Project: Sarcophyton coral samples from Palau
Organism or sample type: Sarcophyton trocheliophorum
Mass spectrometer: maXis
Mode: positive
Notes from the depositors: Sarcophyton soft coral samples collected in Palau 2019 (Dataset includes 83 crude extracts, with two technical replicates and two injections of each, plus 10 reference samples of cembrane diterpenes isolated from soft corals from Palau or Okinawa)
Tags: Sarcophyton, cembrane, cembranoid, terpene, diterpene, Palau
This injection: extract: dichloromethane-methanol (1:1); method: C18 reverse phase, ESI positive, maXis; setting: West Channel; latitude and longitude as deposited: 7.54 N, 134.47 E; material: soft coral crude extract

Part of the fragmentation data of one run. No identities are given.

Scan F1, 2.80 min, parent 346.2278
(131.0576,100)  (157.0768,89)  (143.0592,87)  (149.0711,81)  (159.0937,79)  (105.0394,79)  (119.0571,78)  (145.0758,77)  (133.0744,73)  (169.0779,72)  (163.0516,71)  (161.0723,66)  (147.0551,66)  (107.0554,64)  (117.0407,62)  (173.0741,61)  (121.0365,59)  (93.0377,56)

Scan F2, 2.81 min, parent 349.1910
(131.0583,100)  (145.0760,99)  (105.0393,82)  (119.0566,82)  (157.0765,81)  (133.0748,78)  (149.0712,77)  (161.0723,77)  (163.0511,74)  (159.0928,73)  (147.0554,72)  (171.0943,71)  (175.0895,65)  (143.0605,64)  (169.0785,61)  (107.0554,59)  (121.0367,58)  (135.0540,57)

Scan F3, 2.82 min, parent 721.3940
(373.1900,100)  (371.1746,48)  (374.1936,21)  (375.2045,17)  (355.1777,15)  (387.1694,14)  (357.1934,13)  (372.1783,13)  (389.1866,12)  (369.1583,9)  (359.2107,8)  (375.2428,7)  (341.1628,6)  (385.1901,6)  (403.2020,5)  (370.1620,5)  (387.2052,5)  (359.1700,4)

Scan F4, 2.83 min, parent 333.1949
(133.0743,100)  (145.0760,94)  (105.0391,87)  (135.0537,86)  (157.0769,80)  (119.0574,79)  (149.0708,77)  (175.0910,69)  (107.0553,69)  (173.0732,66)  (109.0345,65)  (159.0926,65)  (93.0387,64)  (131.0586,61)  (173.1097,60)  (121.0732,59)  (151.0500,59)  (177.0695,58)

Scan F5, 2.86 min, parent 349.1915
(105.0390,100)  (157.0776,96)  (119.0572,93)  (145.0758,90)  (133.0743,88)  (131.0590,82)  (159.0930,69)  (171.0942,69)  (161.0722,67)  (93.0377,65)  (107.0555,64)  (143.0599,63)  (169.0782,62)  (135.0539,61)  (183.0946,60)  (197.1115,53)  (149.0721,53)  (173.0743,53)

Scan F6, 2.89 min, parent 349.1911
(119.0573,100)  (133.0746,97)  (105.0398,96)  (157.0772,96)  (145.0755,95)  (131.0584,77)  (143.0600,77)  (171.0942,71)  (159.0926,66)  (107.0551,64)  (197.1120,63)  (161.0722,61)  (169.0784,58)  (135.0535,56)  (183.0957,56)  (147.0915,49)  (93.0378,48)  (147.0554,48)

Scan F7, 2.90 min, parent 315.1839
(175.0892,100)  (145.0749,99)  (119.0573,95)  (157.0773,92)  (131.0587,85)  (133.0747,70)  (159.0924,66)  (105.0398,66)  (143.0597,64)  (149.0713,64)  (107.0551,60)  (147.0559,60)  (161.0723,58)  (171.0941,58)  (169.0790,54)  (173.1104,53)  (135.0541,53)  (147.0910,51)

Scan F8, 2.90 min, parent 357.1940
(357.1944,100)  (355.1792,12)  (341.1638,5)  (133.0733,3)  (105.0393,3)  (119.0562,3)  (173.0731,3)  (159.0916,3)  (339.1844,2)  (107.0555,2)  (173.1123,2)  (145.0774,2)  (215.0385,2)  (97.0342,2)  (131.0582,2)  (165.0935,2)  (198.1195,2)  (79.0204,2)

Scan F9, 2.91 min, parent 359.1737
(359.1733,100)  (357.1941,11)  (343.1772,1)  (341.1616,1)  (159.0936,1)  (133.0752,1)  (119.0559,1)  (145.0770,1)  (143.0586,1)  (165.0898,1)  (161.0712,1)

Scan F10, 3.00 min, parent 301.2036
(149.0714,100)  (175.0902,75)  (105.0395,65)  (145.0751,57)  (107.0554,55)  (119.0571,54)  (157.0772,54)  (131.0583,51)  (133.0746,50)  (93.0375,49)  (147.0915,48)  (159.0932,46)  (121.0729,43)  (109.0351,41)  (143.0591,40)  (163.0875,35)  (161.0714,35)  (177.1048,34)

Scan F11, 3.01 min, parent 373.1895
(373.1895,100)  (371.1738,60)  (355.1800,6)  (233.1349,4)  (105.0404,3)  (161.0722,2)  (329.1982,2)  (119.0560,2)  (327.1485,2)  (271.1140,2)  (201.0680,2)  (357.1914,2)  (163.0504,2)  (107.0559,2)  (315.1433,2)  (157.0765,2)  (356.1776,1)  (341.1618,1)

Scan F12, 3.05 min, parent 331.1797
(131.0586,100)  (145.0760,89)  (105.0393,89)  (119.0569,84)  (133.0748,81)  (159.0935,81)  (173.0739,81)  (161.0724,80)  (143.0600,78)  (147.0554,71)  (169.0782,70)  (177.0690,69)  (107.0551,67)  (175.0895,66)  (157.0771,65)  (171.0946,64)  (135.0541,63)  (93.0370,59)

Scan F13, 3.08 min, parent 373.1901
(373.1898,100)  (355.1783,31)  (371.1742,29)  (356.1809,4)  (327.1812,1)  (353.1592,1)  (259.1146,1)  (357.1917,1)  (287.1121,1)  (175.0904,1)  (105.0405,1)  (157.0773,1)  (131.0592,1)  (341.1613,1)  (343.1767,1)  (145.0761,1)  (133.0754,1)  (273.1321,1)

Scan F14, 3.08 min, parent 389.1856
(389.1859,100)  (386.2989,50)  (387.1696,27)  (177.1292,25)  (387.3003,21)  (387.2031,16)  (341.1624,7)  (178.1352,7)  (371.1740,7)  (357.1609,7)  (233.1009,6)  (163.0510,6)  (107.0557,6)  (169.0792,5)  (145.0770,4)  (373.1915,4)  (359.1740,4)  (343.1790,4)

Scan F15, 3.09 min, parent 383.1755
(383.1753,100)  (107.0563,7)  (145.0758,6)  (119.0568,6)  (135.0543,6)  (177.1300,6)  (157.0778,5)  (175.0891,5)  (93.0385,5)  (161.0717,4)  (133.0763,4)  (131.0582,4)  (203.0878,4)  (95.0553,4)  (109.0357,4)  (143.0598,3)  (173.0749,3)  (171.0923,3)

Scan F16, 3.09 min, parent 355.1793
(355.1776,100)  (105.0404,20)  (133.0748,16)  (157.0767,14)  (159.0941,14)  (353.1616,12)  (131.0597,11)  (173.1094,10)  (197.1125,9)  (119.0558,9)  (143.0610,9)  (161.0736,8)  (145.0729,7)  (147.0546,7)  (135.0879,7)  (149.0746,7)  (171.0952,7)  (123.0526,7)

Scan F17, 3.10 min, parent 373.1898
(373.1897,100)  (355.1783,24)  (371.1729,22)  (356.1820,6)  (259.1131,2)  (219.0822,2)  (357.1892,2)  (157.0775,2)  (343.1752,1)  (353.1621,1)  (161.0717,1)  (163.0513,1)  (161.0355,1)  (341.1635,1)  (147.0553,1)  (119.0560,1)  (187.0894,1)  (175.0887,1)

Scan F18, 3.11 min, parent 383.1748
(383.1747,100)  (163.0880,12)  (119.0571,11)  (175.0890,11)  (145.0764,11)  (133.0764,10)  (131.0578,10)  (147.0905,10)  (161.0760,10)  (109.0356,9)  (107.0560,9)  (163.0507,9)  (173.0748,9)  (157.0782,9)  (149.0696,8)  (99.0143,8)  (339.1811,8)  (105.0416,8)

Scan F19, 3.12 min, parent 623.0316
(623.0325,100)  (540.0037,80)  (477.9851,25)  (558.0154,25)  (455.9825,16)  (475.9887,15)  (393.9635,15)  (413.9705,10)  (415.9669,10)  (541.0061,9)  (331.9433,7)  (351.9517,7)  (289.9303,6)  (457.9774,5)  (395.9604,4)

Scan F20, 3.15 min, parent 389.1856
(389.1849,100)  (387.1714,35)  (387.2033,28)  (343.1757,16)  (371.1758,16)  (233.0968,14)  (163.0513,10)  (373.1898,9)  (133.0748,8)  (119.0574,8)  (386.2940,8)  (171.0934,8)  (355.1408,8)  (189.0689,7)  (93.0380,7)  (175.0510,7)  (341.1637,7)  (348.2040,7)

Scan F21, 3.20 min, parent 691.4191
(357.1944,100)  (358.1977,23)  (359.2088,13)  (355.1786,7)  (356.1819,2)  (360.2108,2)  (339.1818,2)  (373.1901,1)  (361.2265,1)  (375.2078,1)

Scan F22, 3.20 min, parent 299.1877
(105.0400,100)  (175.0893,98)  (159.0924,96)  (241.1430,86)  (145.0761,83)  (157.0767,81)  (143.0596,69)  (119.0578,68)  (171.0938,68)  (169.0784,67)  (131.0587,63)  (161.0727,60)  (159.0565,59)  (149.0715,58)  (183.0950,56)  (133.0748,54)  (197.1120,52)  (299.1869,49)

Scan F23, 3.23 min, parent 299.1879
(105.0393,100)  (119.0570,99)  (157.0770,92)  (175.0897,91)  (145.0760,87)  (143.0596,74)  (131.0581,65)  (159.0925,62)  (169.0784,62)  (171.0942,61)  (93.0379,60)  (133.0744,55)  (159.0567,55)  (183.0953,54)  (142.0520,50)  (107.0555,49)  (161.0727,48)  (241.1422,47)

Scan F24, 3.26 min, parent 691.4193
(357.1944,100)  (358.1978,23)  (359.2086,13)  (355.1786,7)  (373.1903,3)  (360.2119,3)  (356.1824,2)  (339.1825,2)  (375.2056,1)  (361.2232,1)  (343.2150,1)

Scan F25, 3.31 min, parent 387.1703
(203.0482,100)  (387.1710,35)  (385.1891,22)  (259.1159,22)  (229.0667,21)  (355.1400,12)  (287.1122,11)  (357.1531,11)  (342.2289,11)  (327.1443,10)  (145.0757,9)  (341.1647,9)  (189.0691,8)  (371.1760,8)  (343.1779,8)  (175.0511,7)  (107.0553,7)  (105.0386,6)

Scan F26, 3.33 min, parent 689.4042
(357.1945,100)  (355.1789,66)  (358.1979,21)  (356.1822,15)  (359.2074,7)  (339.1822,1)

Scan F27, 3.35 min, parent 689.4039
(357.1943,100)  (355.1787,34)  (358.1981,21)  (359.2079,8)  (356.1823,8)  (339.1831,2)  (360.2126,1)  (327.1824,1)

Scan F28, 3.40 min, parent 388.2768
(357.1585,100)  (143.0596,79)  (107.0558,73)  (386.1988,68)  (133.0748,62)  (357.1969,62)  (91.0217,60)  (203.0500,60)  (343.1804,58)  (135.0533,56)  (93.0380,56)  (163.0510,55)  (341.1608,55)  (105.0401,54)  (157.0761,53)  (299.1115,50)  (149.0707,43)  (371.1781,41)

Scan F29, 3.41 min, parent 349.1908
(133.0739,100)  (105.0397,94)  (119.0568,92)  (131.0590,91)  (143.0603,85)  (157.0765,81)  (145.0753,78)  (107.0552,76)  (159.0935,76)  (169.0794,72)  (135.0533,70)  (161.0721,65)  (147.0555,63)  (171.0944,60)  (163.0518,56)  (185.1111,54)  (195.0968,53)  (159.0566,51)

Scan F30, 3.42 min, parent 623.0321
(623.0315,100)  (540.0037,82)  (477.9846,33)  (558.0148,28)  (393.9622,18)  (455.9825,17)  (475.9899,17)  (415.9659,12)  (541.0088,10)  (413.9706,10)  (331.9445,9)  (351.9507,6)  (457.9789,6)  (289.9324,5)  (357.1941,4)  (478.9852,4)

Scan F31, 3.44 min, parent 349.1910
(105.0392,100)  (119.0567,98)  (145.0750,91)  (133.0737,81)  (107.0546,77)  (157.0763,72)  (131.0578,70)  (159.0929,69)  (135.0540,67)  (171.0955,65)  (161.0722,63)  (143.0599,57)  (149.0704,55)  (93.0379,54)  (175.0897,53)  (185.1117,51)  (169.0783,49)  (163.0881,48)

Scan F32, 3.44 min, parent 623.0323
(623.0323,100)  (540.0038,74)  (477.9849,26)  (558.0139,23)  (475.9904,15)  (393.9632,14)  (455.9811,13)  (415.9650,11)  (331.9435,9)  (541.0071,8)  (413.9702,7)  (457.9780,5)  (289.9305,5)  (351.9504,4)

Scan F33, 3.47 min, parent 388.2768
(343.1789,100)  (133.0773,82)  (105.0390,75)  (386.1892,70)  (131.0556,65)  (355.1846,62)  (159.0930,61)  (315.1450,60)  (145.0755,58)  (191.0842,56)  (109.0342,55)  (147.0906,53)  (91.0208,53)  (177.0659,53)  (119.0561,52)  (173.0726,49)  (315.1891,48)  (175.0906,47)

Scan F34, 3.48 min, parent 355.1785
(355.1785,100)  (133.0728,1)  (145.0756,1)  (119.0572,1)  (337.1661,1)  (105.0400,1)  (177.0680,1)  (327.1469,1)  (131.0582,1)  (163.0516,1)  (95.0534,1)  (91.0211,1)  (339.1819,1)  (169.0777,1)  (151.0874,1)  (121.0739,1)  (173.1092,1)  (147.0913,1)

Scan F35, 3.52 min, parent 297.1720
(145.0760,100)  (157.0770,87)  (239.1259,87)  (105.0390,80)  (133.0737,78)  (183.0946,76)  (131.0581,73)  (143.0602,73)  (169.0790,65)  (171.0927,64)  (175.0900,61)  (199.0918,59)  (159.0563,57)  (173.0733,52)  (119.0571,52)  (223.1322,51)  (211.1299,50)  (209.1137,49)

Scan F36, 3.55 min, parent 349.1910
(145.0749,100)  (119.0574,95)  (133.0741,91)  (105.0385,77)  (107.0553,75)  (157.0768,75)  (147.0554,75)  (93.0374,71)  (135.0539,65)  (177.0683,65)  (131.0583,60)  (159.0927,59)  (143.0600,57)  (147.0923,56)  (171.0947,54)  (161.0715,52)  (163.0521,52)  (121.0730,52)

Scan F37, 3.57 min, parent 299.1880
(145.0759,100)  (175.0896,97)  (159.0931,92)  (157.0781,88)  (119.0573,87)  (133.0752,83)  (131.0592,81)  (149.0706,80)  (143.0602,80)  (171.0952,78)  (105.0391,77)  (183.0964,61)  (93.0378,60)  (173.1104,58)  (147.0918,58)  (107.0559,57)  (135.0537,49)  (199.1286,46)

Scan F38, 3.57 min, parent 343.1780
(343.1790,100)  (341.1989,30)  (159.0934,18)  (105.0394,17)  (107.0553,13)  (133.0741,13)  (157.0774,12)  (119.0583,11)  (175.0882,11)  (341.1633,11)  (131.0592,10)  (145.0763,10)  (183.0928,8)  (143.0610,8)  (117.0415,8)  (185.1130,8)  (109.0355,7)  (173.0762,7)

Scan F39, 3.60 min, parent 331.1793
(145.0759,100)  (147.0550,90)  (119.0571,83)  (133.0746,80)  (161.0723,78)  (157.0768,73)  (173.0737,73)  (105.0393,69)  (135.0532,66)  (171.0945,65)  (131.0581,64)  (177.0691,64)  (175.0889,62)  (159.0930,60)  (143.0597,57)  (199.0921,56)  (183.0965,53)  (149.0706,53)

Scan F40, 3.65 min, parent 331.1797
(149.0714,100)  (133.0748,84)  (159.0925,71)  (145.0768,65)  (105.0389,64)  (157.0772,61)  (161.0724,61)  (119.0565,59)  (131.0591,57)  (107.0555,57)  (175.0905,53)  (143.0596,52)  (135.0541,50)  (147.0550,48)  (171.0937,46)  (109.0347,44)  (147.0909,43)  (173.0736,42)

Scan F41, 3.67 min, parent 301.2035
(175.0898,100)  (105.0392,94)  (159.0930,87)  (147.0929,70)  (145.0753,69)  (119.0576,69)  (157.0768,66)  (107.0551,66)  (133.0747,66)  (131.0587,65)  (93.0372,62)  (143.0595,54)  (177.1053,49)  (171.0941,48)  (121.0727,45)  (161.0731,45)  (149.0711,44)  (173.1099,41)

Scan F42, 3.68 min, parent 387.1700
(188.0235,100)  (227.0869,75)  (325.1292,49)  (255.0826,27)  (203.1239,26)  (385.1892,21)  (387.1723,21)  (199.0525,18)  (369.1601,17)  (270.1066,13)  (189.0272,12)  (245.0983,11)  (326.1308,10)  (343.1782,10)  (297.1324,10)  (227.0508,9)  (313.1271,9)  (228.0887,9)

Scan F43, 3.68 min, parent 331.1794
(145.0755,100)  (133.0735,98)  (119.0572,88)  (105.0393,86)  (157.0773,78)  (131.0578,78)  (149.0709,71)  (171.0936,69)  (161.0723,69)  (135.0527,67)  (147.0546,66)  (173.0742,64)  (159.0933,63)  (93.0377,63)  (187.0910,62)  (183.0951,62)  (189.0697,62)  (109.0352,61)

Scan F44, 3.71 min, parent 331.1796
(119.0569,100)  (105.0398,90)  (145.0761,82)  (131.0584,77)  (159.0930,77)  (161.0728,71)  (149.0703,70)  (147.0558,69)  (133.0745,68)  (143.0603,65)  (157.0773,65)  (107.0552,65)  (185.1111,63)  (135.0538,63)  (163.0510,56)  (169.0773,54)  (93.0373,52)  (187.0906,50)

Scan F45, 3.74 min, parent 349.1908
(105.0395,100)  (119.0568,99)  (157.0769,95)  (145.0755,73)  (131.0586,73)  (133.0746,69)  (159.0926,66)  (93.0380,62)  (171.0936,62)  (161.0728,61)  (107.0551,58)  (143.0596,51)  (121.0718,49)  (123.0515,49)  (135.0536,48)  (175.0902,48)  (147.0556,47)  (147.0912,47)

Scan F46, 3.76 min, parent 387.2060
(387.2061,100)  (285.1685,64)  (124.9931,20)  (286.1726,9)  (327.1840,3)  (355.1783,2)  (385.1929,2)  (119.0565,2)  (208.1510,2)  (227.0861,1)  (157.0779,1)  (287.1725,1)  (357.1573,1)  (147.0918,1)  (325.1317,1)  (171.0968,1)  (133.0747,1)  (369.1907,1)

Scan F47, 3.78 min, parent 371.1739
(325.1299,100)  (339.1464,23)  (326.1334,14)  (188.0235,9)  (311.1500,9)  (340.1492,4)  (371.1733,4)  (227.0867,3)  (313.1293,3)  (203.1234,3)  (255.0841,2)  (327.1349,2)  (353.1629,2)  (355.1776,1)  (187.0157,1)  (369.1945,1)  (312.1537,1)

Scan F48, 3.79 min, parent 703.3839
(371.1743,100)  (325.1302,64)  (355.1786,33)  (372.1776,24)  (353.1628,13)  (326.1338,13)  (373.1879,11)  (311.1504,11)  (339.1468,10)  (356.1821,8)  (188.0235,5)  (369.1950,5)  (357.1924,5)  (354.1674,4)  (227.0867,3)  (340.1503,2)  (312.1534,2)  (374.1917,2)

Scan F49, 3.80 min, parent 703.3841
(371.1743,100)  (325.1302,65)  (355.1786,40)  (372.1779,23)  (373.1889,18)  (326.1337,13)  (353.1631,13)  (311.1504,11)  (339.1465,11)  (356.1820,9)  (357.1931,6)  (188.0239,5)  (369.1949,5)  (354.1669,4)  (227.0867,3)  (374.1942,3)  (340.1498,2)  (312.1540,2)

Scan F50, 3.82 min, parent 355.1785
(355.1783,100)  (233.0963,2)  (105.0394,2)  (147.0915,2)  (163.1116,2)  (177.0672,2)  (93.0368,2)  (143.0586,2)  (163.0508,2)  (159.0914,2)  (339.1816,2)  (119.0552,2)  (171.0933,1)  (147.0557,1)  (121.0738,1)  (133.0747,1)  (149.0688,1)  (353.1613,1)

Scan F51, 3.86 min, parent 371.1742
(325.1298,100)  (339.1463,19)  (326.1333,14)  (311.1497,10)  (188.0233,8)  (353.1634,6)  (371.1744,5)  (227.0861,4)  (327.1349,4)  (340.1487,3)  (313.1276,3)  (203.1235,3)  (255.0845,2)  (312.1525,2)  (355.1787,1)  (187.0157,1)  (354.1658,1)  (369.1939,1)

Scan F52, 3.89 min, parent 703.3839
(371.1743,100)  (325.1303,61)  (357.1940,57)  (355.1786,52)  (353.1628,35)  (372.1781,21)  (359.2100,20)  (356.1819,12)  (311.1501,12)  (326.1339,11)  (358.1979,11)  (354.1671,10)  (339.1467,8)  (373.1865,6)  (341.1991,5)  (188.0232,4)  (227.0873,4)  (387.2052,3)

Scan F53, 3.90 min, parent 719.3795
(371.1743,100)  (325.1302,60)  (353.1629,26)  (372.1777,23)  (311.1501,13)  (373.1883,12)  (326.1333,12)  (354.1678,7)  (339.1471,6)  (188.0234,5)  (355.1765,4)  (312.1538,3)  (227.0869,2)  (357.1941,2)  (369.1591,2)  (374.1938,2)  (375.2049,2)  (387.2070,2)

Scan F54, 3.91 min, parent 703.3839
(371.1743,100)  (357.1946,74)  (355.1778,56)  (325.1301,55)  (353.1627,34)  (373.1896,30)  (359.2103,26)  (387.2066,20)  (372.1786,20)  (356.1819,15)  (358.1969,15)  (341.1985,14)  (311.1501,12)  (354.1683,9)  (339.1835,9)  (326.1341,8)  (339.1458,7)  (369.1935,6)

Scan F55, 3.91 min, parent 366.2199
(133.0747,100)  (163.0525,65)  (145.0747,58)  (173.0728,47)  (177.0689,46)  (131.0576,45)  (161.0720,43)  (147.0906,43)  (119.0564,40)  (105.0386,38)  (135.0542,37)  (159.0925,37)  (93.0370,33)  (171.0941,30)  (157.0779,29)  (143.0599,29)  (121.0729,28)  (149.0715,26)

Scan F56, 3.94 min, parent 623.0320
(623.0319,100)  (540.0042,86)  (477.9850,34)  (558.0153,29)  (475.9888,20)  (393.9622,17)  (455.9830,17)  (415.9665,13)  (413.9707,13)  (541.0081,11)  (331.9425,9)  (351.9508,7)  (457.9762,6)  (269.9223,4)  (353.9458,4)  (289.9279,4)  (395.9629,4)  (287.9344,4)

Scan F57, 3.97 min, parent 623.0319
(623.0322,100)  (540.0037,89)  (477.9850,32)  (558.0160,30)  (475.9890,21)  (393.9630,20)  (413.9706,14)  (455.9827,13)  (415.9661,12)  (331.9417,10)  (541.0057,9)  (351.9506,7)  (289.9294,6)  (457.9786,5)  (478.9833,5)  (269.9226,5)  (333.9387,4)  (352.9357,4)

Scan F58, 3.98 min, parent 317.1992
(105.0392,100)  (107.0551,97)  (145.0761,96)  (157.0767,93)  (131.0583,89)  (119.0571,87)  (133.0741,85)  (159.0923,81)  (175.0894,76)  (147.0914,75)  (143.0598,71)  (171.0947,71)  (149.0715,64)  (93.0373,62)  (121.0724,61)  (147.0555,60)  (161.0722,60)  (109.0350,59)

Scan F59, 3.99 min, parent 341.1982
(341.1974,100)  (339.1844,23)  (157.0789,11)  (131.0586,8)  (95.0543,7)  (183.0989,7)  (171.0970,6)  (199.1288,6)  (147.0579,6)  (339.3289,6)  (145.0753,6)  (173.1103,6)  (159.0948,5)  (93.0357,5)  (133.0737,5)  (105.0385,5)  (169.0751,5)  (143.0605,5)

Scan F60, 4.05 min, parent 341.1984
(341.1979,100)  (339.1824,40)  (173.1103,5)  (133.0717,4)  (131.0581,4)  (159.0910,4)  (107.0549,4)  (143.0597,4)  (93.0365,4)  (171.0971,3)  (105.0378,3)  (149.0670,3)  (134.0771,3)  (145.0749,2)  (180.0731,2)  (121.0366,2)  (169.0774,2)  (157.0756,2)

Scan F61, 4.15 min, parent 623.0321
(623.0317,100)  (540.0037,76)  (477.9849,30)  (558.0152,25)  (393.9639,15)  (475.9902,14)  (455.9814,13)  (413.9706,11)  (415.9650,11)  (541.0062,8)  (331.9427,8)  (351.9513,6)  (457.9786,5)  (289.9290,5)  (353.9450,4)  (559.0162,4)

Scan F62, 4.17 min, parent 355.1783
(355.1782,100)  (353.1621,17)  (339.1814,11)  (325.1653,10)  (121.0702,8)  (131.0577,8)  (157.0780,8)  (133.0745,8)  (145.0779,8)  (147.0560,7)  (119.0568,7)  (91.0225,6)  (197.1121,6)  (93.0383,5)  (107.0556,5)  (189.0709,5)  (159.0939,5)  (135.0914,5)

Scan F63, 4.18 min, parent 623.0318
(623.0322,100)  (540.0035,89)  (477.9857,30)  (558.0141,27)  (475.9888,20)  (393.9627,18)  (455.9834,16)  (413.9702,12)  (415.9661,11)  (541.0065,10)  (331.9425,8)  (351.9512,6)  (457.9776,5)  (289.9301,4)

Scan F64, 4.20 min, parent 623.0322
(623.0312,100)  (540.0040,92)  (477.9850,31)  (558.0150,27)  (393.9628,23)  (475.9899,17)  (455.9812,15)  (413.9700,12)  (415.9667,12)  (331.9437,9)  (541.0049,8)  (351.9514,7)  (457.9785,6)  (289.9294,6)  (353.9465,5)  (373.9568,4)  (478.9835,4)  (269.9228,4)

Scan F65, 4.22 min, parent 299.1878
(149.0718,100)  (145.0759,72)  (119.0572,68)  (175.0896,59)  (157.0776,58)  (105.0396,53)  (131.0580,48)  (147.0905,45)  (133.0747,45)  (171.0943,43)  (159.0930,42)  (183.0958,42)  (93.0380,41)  (169.0784,39)  (143.0594,37)  (107.0559,37)  (161.0732,35)  (197.1127,34)

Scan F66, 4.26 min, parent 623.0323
(623.0321,100)  (540.0040,74)  (477.9865,31)  (558.0153,25)  (455.9812,14)  (475.9887,13)  (393.9632,13)  (413.9699,10)  (415.9655,9)  (541.0078,8)  (331.9437,7)  (351.9509,4)  (457.9771,4)  (289.9316,4)

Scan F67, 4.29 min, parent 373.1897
(373.1891,100)  (353.1997,84)  (371.2103,82)  (355.1772,28)  (371.1733,25)  (354.2010,23)  (119.0568,15)  (171.0947,12)  (175.0901,12)  (157.0778,11)  (147.0906,11)  (135.0533,11)  (133.0750,10)  (121.0728,10)  (145.0759,9)  (107.0554,9)  (159.0935,9)  (143.0580,8)

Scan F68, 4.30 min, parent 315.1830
(163.0521,100)  (105.0394,92)  (157.0768,92)  (171.0943,89)  (119.0568,86)  (133.0748,85)  (145.0760,82)  (143.0600,80)  (177.0686,76)  (161.0736,71)  (169.0782,68)  (131.0582,66)  (159.0927,65)  (107.0552,63)  (175.0890,59)  (147.0919,56)  (135.0545,55)  (315.1824,53)

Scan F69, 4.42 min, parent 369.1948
(369.1943,100)  (339.1833,27)  (186.0433,14)  (199.0512,14)  (367.1812,12)  (340.1891,8)  (105.0388,8)  (119.0571,7)  (161.0730,7)  (133.0745,6)  (283.1201,6)  (107.0549,6)  (179.0834,6)  (355.1790,5)  (93.0358,5)  (353.2040,5)  (151.0857,5)  (135.0525,5)

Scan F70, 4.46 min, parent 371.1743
(369.1956,100)  (186.0441,90)  (199.0529,83)  (213.0692,46)  (283.1168,43)  (163.0504,12)  (339.1454,12)  (187.0504,11)  (353.1601,11)  (185.0344,11)  (284.1218,10)  (145.0740,9)  (200.0553,8)  (299.1442,8)  (325.1272,8)  (135.0544,7)  (159.0934,7)  (161.0714,7)

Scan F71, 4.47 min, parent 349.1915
(105.0392,100)  (119.0566,95)  (133.0743,93)  (145.0758,89)  (131.0584,88)  (157.0777,87)  (175.0891,85)  (147.0546,80)  (135.0539,79)  (159.0928,79)  (161.0722,74)  (149.0708,73)  (107.0562,61)  (159.0571,60)  (147.0913,60)  (95.0536,56)  (165.0667,56)  (99.0129,56)

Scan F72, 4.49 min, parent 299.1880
(281.1754,100)  (253.1792,90)  (145.0757,89)  (105.0396,88)  (157.0774,83)  (299.1876,77)  (175.0892,76)  (119.0570,76)  (159.0929,75)  (241.1420,75)  (147.0920,70)  (197.1124,70)  (133.0746,69)  (143.0596,69)  (183.0951,64)  (161.0724,64)  (177.0690,61)  (169.0779,60)

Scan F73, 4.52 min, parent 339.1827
(339.1829,100)  (109.0348,5)  (147.0918,5)  (119.0580,4)  (133.0739,4)  (131.0593,4)  (107.0543,4)  (157.0756,4)  (305.1273,4)  (121.0716,4)  (105.0393,4)  (159.0921,3)  (175.0906,3)  (145.0759,3)  (171.0939,3)  (185.1127,3)  (93.0361,3)  (143.0587,3)

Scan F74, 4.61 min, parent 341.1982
(341.1985,100)  (339.1830,51)  (105.0391,3)  (175.0892,3)  (285.1693,3)  (145.0762,3)  (119.0569,3)  (159.0919,2)  (93.0375,2)  (133.0741,2)  (157.0788,2)  (195.0957,2)  (169.0777,2)  (171.0960,2)  (121.0728,2)  (109.0349,1)  (131.0584,1)  (107.0553,1)
